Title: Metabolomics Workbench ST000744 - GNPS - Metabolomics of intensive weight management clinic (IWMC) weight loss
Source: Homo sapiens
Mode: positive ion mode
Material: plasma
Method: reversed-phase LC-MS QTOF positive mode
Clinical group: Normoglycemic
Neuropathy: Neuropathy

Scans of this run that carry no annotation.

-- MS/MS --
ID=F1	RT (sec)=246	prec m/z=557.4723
539.467  64
521.430  80
465.435  59
437.446  25
437.424  100
419.441  24
419.422  64
413.267  40
279.086  26
237.228  24

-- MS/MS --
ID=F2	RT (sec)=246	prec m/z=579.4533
579.457  100
562.496  4
562.463  1
561.489  6
544.485  2
544.463  1
543.478  2
528.236  1
515.486  2
301.141  63

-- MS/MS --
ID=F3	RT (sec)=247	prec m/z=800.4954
800.497  100
782.594  4
782.561  9
413.266  4
393.288  24
392.287  29
391.282  18
279.160  3
149.024  6
59.062  4

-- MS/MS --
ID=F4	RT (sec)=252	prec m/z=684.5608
684.558  100
667.539  12
667.503  2
667.359  3
643.285  2
624.397  1
602.436  1
341.345  1
177.110  2
133.085  2

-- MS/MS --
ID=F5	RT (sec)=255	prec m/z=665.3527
665.348  100
545.257  7
429.191  7
411.187  5
411.170  5
279.122  7
237.163  18
235.149  5
133.065  10
119.086  11

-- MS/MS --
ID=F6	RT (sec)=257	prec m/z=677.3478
677.352  100
617.448  11
617.402  5
617.184  28
616.169  2
579.530  3
543.393  2
398.296  2
184.075  3
59.063  7

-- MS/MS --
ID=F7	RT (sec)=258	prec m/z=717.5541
717.556  100
700.372  1
699.559  3
699.525  1
657.332  2
463.329  18
445.321  3
413.294  1
327.347  2
184.073  27

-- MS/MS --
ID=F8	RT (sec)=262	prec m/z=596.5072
596.510  100
579.490  48
579.406  4
561.486  30
543.475  17
533.501  2
525.468  7
515.482  7
318.118  2
133.084  2

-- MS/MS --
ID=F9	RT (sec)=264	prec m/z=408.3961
408.394  4
391.284  68
279.159  11
261.147  4
167.033  14
149.023  100
121.029  1
113.133  4
71.087  3
57.072  1

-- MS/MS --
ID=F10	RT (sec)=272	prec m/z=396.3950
396.396  100
379.359  15
379.292  3
338.355  3
338.335  7
172.035  2
118.088  1
102.128  1
59.089  3
59.062  84

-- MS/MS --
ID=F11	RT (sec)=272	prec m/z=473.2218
473.222  45
417.159  100
361.097  16
305.034  7
229.002  6
210.991  5
165.030  6
147.117  4
147.020  14
117.010  2

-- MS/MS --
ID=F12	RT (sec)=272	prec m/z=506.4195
506.412  100
489.328  20
489.292  11
489.218  97
433.154  52
377.091  82
321.120  8
321.029  24
116.144  11
88.113  53

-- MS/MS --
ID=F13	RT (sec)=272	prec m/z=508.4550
491.436  100
491.324  3
491.247  20
490.389  8
435.166  19
379.091  9
133.081  2
118.124  13
89.061  11
88.115  8

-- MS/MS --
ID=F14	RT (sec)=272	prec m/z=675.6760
675.680  42
658.527  10
616.178  26
397.285  10
338.338  79
321.309  13
303.303  11
186.078  24
185.075  43
184.071  100

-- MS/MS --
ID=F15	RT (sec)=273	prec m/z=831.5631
831.569  100
814.501  4
771.465  4
702.400  8
702.367  11
646.318  7
441.302  20
413.267  27
231.176  7
219.172  5

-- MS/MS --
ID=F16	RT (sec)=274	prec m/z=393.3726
393.372  49
281.166  12
280.163  8
169.040  9
168.037  9
167.033  12
151.028  59
150.026  82
149.023  100
109.102  22

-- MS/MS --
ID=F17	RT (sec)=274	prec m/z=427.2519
427.250  100
410.402  4
383.185  3
329.153  4
261.080  4
247.058  6
194.991  3
179.000  19
164.985  12
88.114  4

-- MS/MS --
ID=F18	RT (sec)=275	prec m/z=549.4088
549.406  100
507.277  4
489.245  39
489.212  7
469.343  4
377.081  5
317.099  5
283.203  8
173.129  5
133.101  5

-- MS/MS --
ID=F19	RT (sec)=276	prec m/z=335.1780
335.179  100
281.139  14
279.122  22
277.138  7
271.207  36
256.967  7
243.169  10
215.144  13
159.080  9
149.023  19

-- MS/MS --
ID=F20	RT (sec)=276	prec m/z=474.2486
418.164  100
417.160  24
362.100  7
361.096  4
306.036  3
305.035  3
229.002  3
165.031  4
148.023  2
147.020  9

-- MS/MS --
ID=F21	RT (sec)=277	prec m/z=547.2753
547.273  100
529.377  3
487.971  7
487.313  2
225.148  8
210.177  3
59.063  15
57.070  2

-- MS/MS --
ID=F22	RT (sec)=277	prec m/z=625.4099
569.261  100
568.253  53
565.261  33
565.236  59
513.204  64
512.191  67
509.187  45
509.165  25
280.118  22
119.086  28

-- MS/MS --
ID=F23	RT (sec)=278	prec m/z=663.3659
663.369  100
643.299  14
622.321  21
621.324  51
565.252  9
510.195  7
509.194  13
509.175  5
185.077  12
184.073  25

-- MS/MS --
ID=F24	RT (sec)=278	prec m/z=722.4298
722.429  100
720.137  1
621.313  41
565.248  2
509.189  2
433.156  1
335.179  1
102.128  27
101.106  2
60.083  1

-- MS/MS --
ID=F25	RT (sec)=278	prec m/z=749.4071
749.407  100
732.464  4
689.412  3
643.323  2
643.290  27
184.069  2
129.103  46
129.051  3
128.126  2
87.056  13

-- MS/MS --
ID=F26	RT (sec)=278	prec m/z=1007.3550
1007.350  100
951.306  40
947.260  40
643.308  30
638.352  24
622.319  48
621.293  20
387.343  27
387.272  19
386.341  17

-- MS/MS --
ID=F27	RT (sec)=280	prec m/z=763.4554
763.447  96
722.260  4
721.298  5
703.299  49
643.291  17
621.306  8
184.075  2
143.154  100
143.117  17
142.133  3

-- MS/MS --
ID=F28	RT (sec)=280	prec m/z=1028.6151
1028.609  26
638.337  56
621.312  100
565.247  6
509.185  3
391.285  3

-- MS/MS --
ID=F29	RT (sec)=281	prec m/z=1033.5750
1033.572  100
643.293  68
413.265  38

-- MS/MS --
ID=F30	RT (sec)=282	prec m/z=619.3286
563.213  100
509.172  71

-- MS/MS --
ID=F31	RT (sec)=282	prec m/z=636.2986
621.338  16
621.311  100
619.307  48
565.247  20
509.189  24
219.178  13

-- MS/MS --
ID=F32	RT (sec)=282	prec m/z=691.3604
691.361  100
689.132  1
640.805  1
640.775  1
413.262  3
301.138  2
184.073  10
71.061  14

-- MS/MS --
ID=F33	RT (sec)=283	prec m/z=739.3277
722.431  4
722.381  25
643.295  6
638.339  28
621.309  100
509.183  12
291.192  9
290.185  6
119.027  32
118.121  11

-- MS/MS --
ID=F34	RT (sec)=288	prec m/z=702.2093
702.217  100
667.178  10
644.297  44
643.290  26
445.116  22
429.087  25
371.101  38
355.070  27
341.016  10
184.074  27

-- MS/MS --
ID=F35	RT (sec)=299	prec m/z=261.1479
201.063  20
160.038  50
160.002  36
158.992  41
140.005  17
100.978  5
99.984  14
99.976  28
98.975  100
79.054  17

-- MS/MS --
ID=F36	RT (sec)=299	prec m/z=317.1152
317.111  100
300.232  2
282.263  5
258.249  2
256.964  12
215.946  2
196.909  3
136.921  2
128.954  2
98.976  1

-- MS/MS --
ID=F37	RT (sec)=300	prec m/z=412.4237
412.421  84
395.392  100
395.357  8
394.371  17
354.364  30
301.147  17
301.129  11
100.114  4
74.095  6
59.064  65

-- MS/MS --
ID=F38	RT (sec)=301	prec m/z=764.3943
764.404  43
706.343  100
697.530  4
682.568  4
579.546  6
579.508  2
301.137  3
290.189  69
143.154  2
141.069  7

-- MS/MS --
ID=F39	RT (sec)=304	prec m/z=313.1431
313.145  53
296.205  1
281.245  5
205.083  30
181.084  4
149.022  100
121.032  3
91.055  87
65.044  2
57.072  2

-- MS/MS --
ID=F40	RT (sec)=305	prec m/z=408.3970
408.393  6
391.285  48
378.765  3
357.753  16
279.159  10
261.147  5
167.032  9
162.946  3
149.023  100
57.071  3

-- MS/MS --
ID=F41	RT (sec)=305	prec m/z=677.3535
675.392  2
659.535  5
186.077  18
185.075  37
184.073  100
124.999  2

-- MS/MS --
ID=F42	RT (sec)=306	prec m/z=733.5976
733.597  19
675.544  100
657.530  1
184.073  24

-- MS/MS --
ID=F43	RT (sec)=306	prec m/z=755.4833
755.488  100
697.602  1
697.524  59
696.516  1
695.265  1
653.192  1
639.442  1
638.447  16
514.454  10
262.044  2

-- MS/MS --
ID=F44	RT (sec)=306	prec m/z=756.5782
756.570  79
698.539  100
698.513  40
697.538  41
639.453  64
545.520  41
545.495  13
515.482  17
515.460  23
514.474  19

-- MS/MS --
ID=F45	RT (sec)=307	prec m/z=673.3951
656.499  71
569.296  33
184.069  100
135.079  24
59.061  5

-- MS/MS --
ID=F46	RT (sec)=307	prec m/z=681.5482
681.551  100
679.382  2
622.477  28
621.308  11
565.245  3
509.186  4
498.486  12
492.480  1
474.463  2
59.063  1

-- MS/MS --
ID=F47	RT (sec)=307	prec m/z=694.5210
694.514  100
677.504  3
664.974  4
654.442  2
654.400  1
579.536  53
492.472  5
474.474  4
474.450  2
415.280  2

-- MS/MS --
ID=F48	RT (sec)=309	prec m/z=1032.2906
1032.282  100
1011.632  4
1001.427  6
970.944  4
838.479  4
698.531  7
697.525  21
695.008  5
694.529  5
665.496  7

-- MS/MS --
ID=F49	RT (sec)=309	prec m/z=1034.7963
1034.807  48
698.513  16
697.536  100
697.511  40
644.300  20
644.276  16
643.287  45
638.463  20
514.464  13
414.273  23

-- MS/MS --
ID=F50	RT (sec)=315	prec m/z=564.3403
564.339  100
547.393  5
547.329  13
529.888  6
529.370  9
346.175  62
260.162  39
219.175  86
217.165  5
85.028  3

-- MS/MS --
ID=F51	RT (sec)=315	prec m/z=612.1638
612.156  100
595.138  22
373.080  7
355.070  71
299.057  8
297.083  52
281.051  70
266.999  9
223.062  25
207.034  15

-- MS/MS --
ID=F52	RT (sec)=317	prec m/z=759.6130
759.611  23
701.561  100
184.073  21

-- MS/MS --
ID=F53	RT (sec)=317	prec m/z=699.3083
682.521  22
682.407  22
640.473  96
640.444  100
639.142  65
601.496  21
579.550  55
516.475  64
370.360  22
184.076  50

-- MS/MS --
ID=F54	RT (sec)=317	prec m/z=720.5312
720.535  100
691.001  3
690.974  2
680.430  2
621.361  2
621.332  2
518.493  5
500.481  5
280.264  1
184.073  4

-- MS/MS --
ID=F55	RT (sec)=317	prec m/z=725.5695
666.474  100
665.474  17
542.479  52
541.477  17
540.475  7

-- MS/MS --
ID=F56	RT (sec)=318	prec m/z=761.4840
731.527  5
723.538  8
703.566  100
702.569  15
701.991  3
664.470  4
540.481  2
219.174  7
185.075  6
184.072  16

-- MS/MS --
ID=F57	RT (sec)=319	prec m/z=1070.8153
1070.812  100
1067.856  1
863.512  3
812.061  2
723.563  3
723.527  3
721.022  2
720.530  7
690.986  2
680.382  2

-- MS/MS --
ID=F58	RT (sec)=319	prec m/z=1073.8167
1073.812  67
724.589  2
724.551  16
723.542  100
665.477  1
664.473  14
541.477  2
540.479  6

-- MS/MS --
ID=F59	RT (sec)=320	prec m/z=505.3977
505.404  100
463.396  3
445.375  2
445.358  5
392.279  2
227.194  2
222.912  2
149.023  2
115.090  2
59.064  21

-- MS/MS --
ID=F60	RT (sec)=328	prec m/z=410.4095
410.410  100
393.311  13
393.289  19
393.277  8
375.359  2
320.192  5
151.022  17
150.028  34
149.021  19
59.061  26

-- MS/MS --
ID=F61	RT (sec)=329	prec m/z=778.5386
778.538  100
743.195  3
447.113  2
431.081  2
373.100  3
372.103  2
371.106  3
357.067  3
355.070  3
184.072  13

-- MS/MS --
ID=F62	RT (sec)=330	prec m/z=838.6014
780.554  100
184.072  8

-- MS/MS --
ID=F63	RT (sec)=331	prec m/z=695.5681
695.567  100
636.497  21
580.539  43
512.505  11
506.516  1
506.484  1
488.472  4
482.487  1
59.062  1

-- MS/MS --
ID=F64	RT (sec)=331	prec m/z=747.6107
742.550  1
741.549  3
729.595  6
689.560  100
546.519  1
469.368  2
469.336  5
301.146  4
301.132  1
184.073  65

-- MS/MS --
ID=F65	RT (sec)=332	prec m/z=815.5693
815.570  100
757.580  6
757.542  20
741.551  3
730.548  11
626.514  7
233.189  7
219.174  13
185.074  2
184.080  3

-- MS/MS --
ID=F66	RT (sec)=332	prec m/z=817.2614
817.272  22
800.540  18
759.576  34
744.469  6
730.544  100
688.370  6
470.237  8
219.178  16
184.072  11
179.107  8

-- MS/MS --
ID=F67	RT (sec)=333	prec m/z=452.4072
452.406  100
435.377  12
434.401  3
353.360  1
239.155  1
182.117  36
100.038  9
59.067  1
59.062  1
57.074  1

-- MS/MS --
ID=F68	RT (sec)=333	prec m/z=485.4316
485.434  100
483.891  3
468.406  3
467.287  2
271.278  5
71.059  5
59.063  25

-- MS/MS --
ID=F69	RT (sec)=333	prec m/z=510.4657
510.461  100
493.419  2
493.394  2
493.185  4
492.462  4
469.326  22
461.388  6
162.947  4
118.119  4
59.061  18

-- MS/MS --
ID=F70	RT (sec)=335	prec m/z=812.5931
812.591  50
806.513  2
754.616  1
754.539  100
752.523  6
627.528  4
184.072  12

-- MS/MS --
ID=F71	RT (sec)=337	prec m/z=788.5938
788.596  36
730.538  100
728.180  1
184.072  15

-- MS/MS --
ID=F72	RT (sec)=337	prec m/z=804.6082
802.000  4
787.537  44
731.475  4
222.181  7
221.180  46
220.177  100
219.174  94
184.073  49

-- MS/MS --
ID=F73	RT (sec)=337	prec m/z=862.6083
862.611  42
845.531  2
844.597  3
804.551  100
802.540  5
771.541  4
520.526  2
520.508  4
520.490  2
184.073  10

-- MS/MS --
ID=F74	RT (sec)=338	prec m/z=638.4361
638.435  45
621.311  100
565.251  14
509.189  27
453.124  6
335.175  5
279.112  3
271.206  3
223.051  2
88.113  9

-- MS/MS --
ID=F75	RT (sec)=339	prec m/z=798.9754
392.276  32
391.298  36
391.281  50
279.147  6
184.073  100
149.022  39

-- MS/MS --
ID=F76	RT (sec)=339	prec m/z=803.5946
786.533  38
744.463  6
730.474  5
620.472  6
413.264  1
221.180  24
220.177  82
219.174  100
204.145  2
203.143  3

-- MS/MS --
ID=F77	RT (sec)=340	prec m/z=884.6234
884.630  100
866.508  3
826.570  1
826.528  2
824.528  3
802.539  17
756.558  3
743.464  2
619.475  2
100.112  3

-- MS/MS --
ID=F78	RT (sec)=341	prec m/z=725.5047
666.485  100
542.492  56

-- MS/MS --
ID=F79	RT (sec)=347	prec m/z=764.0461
764.052  42
734.044  11
726.564  11
725.560  38
706.586  11
705.581  100
704.583  17
666.482  10
542.494  7
184.072  25

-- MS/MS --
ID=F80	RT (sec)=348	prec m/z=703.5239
701.337  13
685.566  28
502.498  3
185.167  6
185.065  7
184.962  7
184.857  9
184.072  100
124.999  11
86.097  5

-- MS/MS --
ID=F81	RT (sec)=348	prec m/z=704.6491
702.335  8
686.569  20
627.496  2
503.500  2
185.075  48
184.962  3
184.072  100
166.062  2
124.999  9
86.097  4

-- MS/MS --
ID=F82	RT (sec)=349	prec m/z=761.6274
761.628  21
703.576  100
184.073  21

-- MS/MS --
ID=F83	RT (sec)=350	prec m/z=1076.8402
1076.842  62
726.556  12
725.557  100
667.505  2
666.485  13
542.497  5

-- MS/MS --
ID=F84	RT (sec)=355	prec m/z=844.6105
844.605  100
786.588  17
785.451  14
757.555  6
744.552  3
542.315  4
520.507  3
502.495  3
264.267  6
184.073  3

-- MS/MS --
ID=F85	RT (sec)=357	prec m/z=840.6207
840.620  28
782.569  100
184.072  11

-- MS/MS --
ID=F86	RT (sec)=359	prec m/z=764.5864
751.578  5
706.539  18
692.499  1
623.504  100
579.537  6
337.274  8
184.073  15

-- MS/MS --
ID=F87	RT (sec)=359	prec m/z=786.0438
786.032  84
767.533  17
751.569  47
743.465  19
727.467  27
645.491  28
645.464  14
186.077  22
185.076  26
184.072  100

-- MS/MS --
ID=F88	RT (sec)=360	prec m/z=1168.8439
828.570  5
805.558  8
804.553  45
778.533  6
754.538  5
753.568  5
752.578  43
751.572  100
692.493  17
568.503  9

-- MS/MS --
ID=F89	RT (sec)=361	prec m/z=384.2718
384.272  100
375.287  6
375.273  29
302.150  14
262.256  14
222.025  7
184.072  6
162.946  27
136.931  4
118.918  10

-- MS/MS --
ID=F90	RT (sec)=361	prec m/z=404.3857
404.389  12
384.274  20
375.268  4
369.354  100
369.221  6
189.161  4
162.946  3
161.130  6
149.133  3
147.116  4

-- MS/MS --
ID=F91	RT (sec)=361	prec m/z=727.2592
668.499  100
586.496  4
544.506  41
543.497  2
522.529  4
146.980  2

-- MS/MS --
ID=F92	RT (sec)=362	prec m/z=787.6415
745.566  1
729.665  2
729.594  100
728.471  4
727.635  2
727.584  8
727.559  6
186.079  2
185.075  2
184.073  26

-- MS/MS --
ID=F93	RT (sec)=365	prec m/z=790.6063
732.553  100
649.514  3
369.353  1
184.072  15

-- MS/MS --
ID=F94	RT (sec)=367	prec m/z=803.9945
784.581  36
783.574  91
782.573  76
745.483  53
621.487  44
603.532  6
599.491  4
185.076  14
184.073  100
124.999  4

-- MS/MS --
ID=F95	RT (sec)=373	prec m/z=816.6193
816.619  24
758.571  100
184.073  13

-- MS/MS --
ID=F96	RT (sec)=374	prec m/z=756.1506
738.589  3
185.076  8
184.073  100
125.002  4
86.094  2

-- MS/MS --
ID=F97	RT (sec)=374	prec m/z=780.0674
760.576  19
759.573  35
758.573  23
721.473  100
597.481  75
575.504  15
184.072  20
146.982  7

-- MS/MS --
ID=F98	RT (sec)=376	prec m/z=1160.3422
1160.346  57
804.548  42
782.576  19
782.548  9
781.548  37
780.554  100
759.578  6
758.573  47
721.478  13
597.495  8

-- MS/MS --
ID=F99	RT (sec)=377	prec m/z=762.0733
759.160  3
187.081  6
186.078  33
185.076  43
184.073  100
125.000  4

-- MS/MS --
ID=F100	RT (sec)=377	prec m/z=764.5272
764.534  100
623.504  73
579.535  96
340.285  1
327.289  1

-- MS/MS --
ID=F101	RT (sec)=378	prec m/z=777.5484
777.545  100
759.591  2
737.448  1
664.269  2
649.420  6
637.417  1
575.503  6
502.330  11
478.329  8
184.072  3

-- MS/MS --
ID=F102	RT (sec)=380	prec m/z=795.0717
795.063  28
787.588  15
786.605  17
785.588  34
784.587  100
781.556  29
780.554  25
758.569  25
747.491  14
184.072  57

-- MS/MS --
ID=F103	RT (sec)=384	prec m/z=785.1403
783.084  6
782.078  2
496.338  2
185.075  23
184.073  100
166.063  2
125.000  8
86.098  4

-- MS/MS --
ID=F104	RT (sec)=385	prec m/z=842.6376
842.636  23
784.585  100
184.073  11

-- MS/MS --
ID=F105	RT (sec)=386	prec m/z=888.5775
888.569  100
828.512  1
806.644  1
806.568  77
790.653  2
787.573  4
784.589  2
747.492  13
746.573  1
623.496  15

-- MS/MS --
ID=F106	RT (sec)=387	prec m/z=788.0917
785.587  5
784.589  4
773.586  3
729.483  3
187.081  4
186.077  29
185.076  42
184.073  100
125.000  4

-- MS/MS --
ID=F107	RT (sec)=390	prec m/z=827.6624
827.661  100
809.665  1
809.637  2
769.589  16
768.599  2
686.576  1
463.329  6
445.300  1
184.072  18
125.000  1

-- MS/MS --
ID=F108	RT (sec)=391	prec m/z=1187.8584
1187.850  100
810.585  9
807.573  19
806.571  35
785.588  35
784.589  29
773.595  10
772.565  10
766.610  9
753.584  15

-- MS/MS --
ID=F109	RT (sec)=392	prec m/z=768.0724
766.127  2
734.569  2
627.522  10
626.524  8
579.540  1
527.333  2
186.077  2
185.076  11
184.073  100
125.000  3

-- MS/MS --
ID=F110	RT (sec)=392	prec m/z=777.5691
772.583  12
766.588  13
766.543  13
764.544  16
756.542  9
719.580  100
592.542  11
186.077  9
185.076  8
184.071  38

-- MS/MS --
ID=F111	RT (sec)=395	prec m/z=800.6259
790.565  2
773.585  2
768.589  5
742.573  100
186.077  1
185.076  3
184.073  24

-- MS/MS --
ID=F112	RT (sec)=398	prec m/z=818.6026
818.611  100
760.586  77
677.553  1
184.073  21

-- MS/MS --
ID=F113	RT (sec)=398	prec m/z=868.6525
868.653  29
810.600  100
768.585  2
184.072  11

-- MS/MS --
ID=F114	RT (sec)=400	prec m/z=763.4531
761.160  6
187.080  5
186.078  35
185.076  48
184.073  100
124.999  3

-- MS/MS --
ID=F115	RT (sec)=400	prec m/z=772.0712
772.075  23
762.586  5
761.585  76
760.585  81
724.498  7
723.496  12
600.506  5
599.503  9
185.076  8
184.073  100

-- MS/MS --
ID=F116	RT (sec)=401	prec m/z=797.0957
794.074  3
783.570  3
782.570  5
761.576  3
760.584  5
186.077  13
185.076  27
184.073  100
125.000  4

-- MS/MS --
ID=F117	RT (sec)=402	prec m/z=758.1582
740.616  3
185.076  9
184.073  100
124.999  2

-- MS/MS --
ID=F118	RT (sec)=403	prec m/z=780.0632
780.060  69
778.104  3
639.534  13
526.333  5
505.358  4
504.345  7
479.324  3
478.330  6
184.073  100
125.001  2
